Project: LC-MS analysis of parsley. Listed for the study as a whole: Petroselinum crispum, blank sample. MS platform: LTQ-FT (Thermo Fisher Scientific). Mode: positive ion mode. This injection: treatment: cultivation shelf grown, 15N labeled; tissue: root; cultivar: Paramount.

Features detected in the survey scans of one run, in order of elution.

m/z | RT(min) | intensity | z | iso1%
861.5800 | 86.89 | 6.5e4 | - | -
622.4087 | 86.89 | 6.4e4 | 1 | 57
750.2000 | 86.89 | 6.4e4 | - | -
752.5373 | 86.89 | 6.4e4 | - | -
843.0917 | 86.89 | 6.3e4 | - | -
967.4115 | 86.89 | 6.2e4 | - | -
519.2099 | 86.89 | 6.1e4 | - | -
809.5680 | 86.89 | 6.1e4 | - | -
748.5343 | 86.89 | 6.0e4 | - | -
486.3350 | 86.89 | 5.9e4 | - | -
561.1940 | 86.89 | 5.8e4 | - | -
959.6722 | 86.89 | 5.2e4 | - | -
748.6396 | 86.89 | 5.2e4 | - | -
747.0852 | 86.89 | 5.1e4 | - | -
675.7465 | 86.89 | 4.8e4 | - | -
825.5573 | 86.89 | 4.8e4 | - | -
834.5603 | 86.89 | 4.6e4 | - | -
411.3068 | 86.89 | 4.5e4 | - | -
1155.8309 | 86.89 | 4.4e4 | 1 | 81
987.6307 | 86.89 | 4.4e4 | - | -
745.5484 | 86.89 | 4.2e4 | 1 | 46
503.3415 | 86.89 | 4.1e4 | - | -
709.4494 | 86.89 | 4.1e4 | 1 | 46
481.1328 | 86.89 | 4.0e4 | - | -
1195.8540 | 86.89 | 3.7e4 | - | -
369.2230 | 86.89 | 3.6e4 | - | -
445.2547 | 86.89 | 3.3e4 | - | -
803.5456 | 86.89 | 3.2e4 | - | -
525.3547 | 86.89 | 3.2e4 | - | -
767.5249 | 86.89 | 3.2e4 | - | -
1348.9052 | 86.89 | 3.1e4 | - | -
768.5675 | 86.89 | 3.1e4 | 1 | 63
613.6889 | 86.89 | 3.1e4 | - | -
517.3485 | 86.89 | 3.1e4 | - | -
817.5536 | 86.89 | 3.1e4 | - | -
145.5068 | 86.89 | 3.0e4 | - | -
841.5159 | 86.89 | 3.0e4 | 1 | 59
1343.8676 | 86.89 | 3.0e4 | - | -
971.6455 | 86.89 | 2.9e4 | - | -
1353.9803 | 86.89 | 2.9e4 | - | -
